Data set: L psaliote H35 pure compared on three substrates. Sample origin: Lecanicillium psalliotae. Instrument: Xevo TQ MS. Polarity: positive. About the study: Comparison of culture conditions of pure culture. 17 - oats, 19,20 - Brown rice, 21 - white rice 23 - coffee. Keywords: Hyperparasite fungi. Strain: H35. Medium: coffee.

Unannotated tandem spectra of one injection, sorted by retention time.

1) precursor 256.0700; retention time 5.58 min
(242.115; 368); (241.104; 387); (241.074; 373); (240.093; 422); (230.080; 381); (229.128; 397); (228.106; 999); (227.097; 587); (218.078; 598); (215.076; 640); (214.121; 898); (214.088; 383); (214.071; 673); (213.082; 420)

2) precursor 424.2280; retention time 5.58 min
(407.157; 506); (406.201; 543); (406.158; 443); (405.197; 598); (382.158; 410); (381.188; 384); (379.205; 446); (368.148; 416); (367.167; 382); (341.131; 439); (299.202; 366); (298.190; 999); (274.156; 483)

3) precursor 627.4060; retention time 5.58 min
(611.223; 521); (610.255; 519); (609.284; 906); (609.246; 781); (608.228; 531); (595.326; 606); (586.193; 525); (585.252; 902); (560.207; 606); (555.257; 517); (381.159; 999); (360.131; 639); (315.124; 649); (259.101; 537)

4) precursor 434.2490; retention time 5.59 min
(420.248; 53); (419.164; 66); (417.172; 45); (417.138; 65); (416.202; 44); (406.163; 71); (381.179; 48); (362.142; 56); (348.237; 43); (236.052; 57); (178.087; 140); (151.093; 152); (150.093; 999); (132.081; 387)

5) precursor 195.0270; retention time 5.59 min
(193.093; 69); (181.085; 32); (180.086; 28); (170.097; 32); (169.099; 31); (168.077; 43); (167.077; 40); (165.074; 52); (163.062; 28); (152.063; 35); (141.063; 42); (139.070; 94); (138.067; 999); (110.070; 46)

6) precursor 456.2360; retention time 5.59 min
(441.185; 494); (441.148; 553); (440.200; 664); (440.155; 999); (439.186; 575); (438.257; 659); (417.166; 544); (416.158; 729); (344.171; 473); (202.113; 649); (160.076; 593)

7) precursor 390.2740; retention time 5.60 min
(376.152; 154); (375.142; 148); (375.116; 137); (373.192; 110); (373.159; 155); (373.104; 130); (372.129; 139); (350.139; 131); (349.152; 147); (348.119; 126); (310.107; 119); (265.251; 492); (213.126; 140); (173.098; 999)

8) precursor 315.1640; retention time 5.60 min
(315.167; 999); (300.113; 143); (298.097; 151); (297.162; 195); (296.122; 120); (296.093; 147); (288.104; 178); (275.093; 192); (274.128; 141); (272.134; 202); (272.108; 296); (258.107; 260); (255.132; 114); (180.073; 130)

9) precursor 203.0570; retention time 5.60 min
(191.086; 344); (190.069; 337); (189.026; 220); (188.058; 389); (186.090; 197); (184.079; 402); (177.058; 233); (176.100; 263); (176.053; 205); (164.060; 999); (162.086; 278); (160.122; 238); (160.074; 344); (156.076; 203)

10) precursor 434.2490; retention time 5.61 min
(418.276; 336); (418.171; 582); (418.124; 360); (417.163; 401); (394.087; 378); (393.165; 335); (392.123; 490); (390.228; 344); (390.177; 576); (389.189; 347); (310.117; 387); (306.155; 326); (150.091; 999); (132.078; 570)

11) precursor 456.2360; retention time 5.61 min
(441.219; 681); (440.189; 762); (440.151; 566); (439.105; 555); (438.171; 452); (430.193; 790); (414.138; 557); (412.126; 618); (399.126; 496); (373.124; 561); (343.168; 504); (202.109; 999)

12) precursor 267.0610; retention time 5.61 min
(267.060; 240); (255.091; 152); (252.099; 380); (242.122; 172); (242.106; 116); (242.081; 999); (241.071; 586); (240.100; 114); (228.099; 231); (227.095; 482); (226.089; 119); (224.107; 176); (214.086; 192); (200.106; 145)
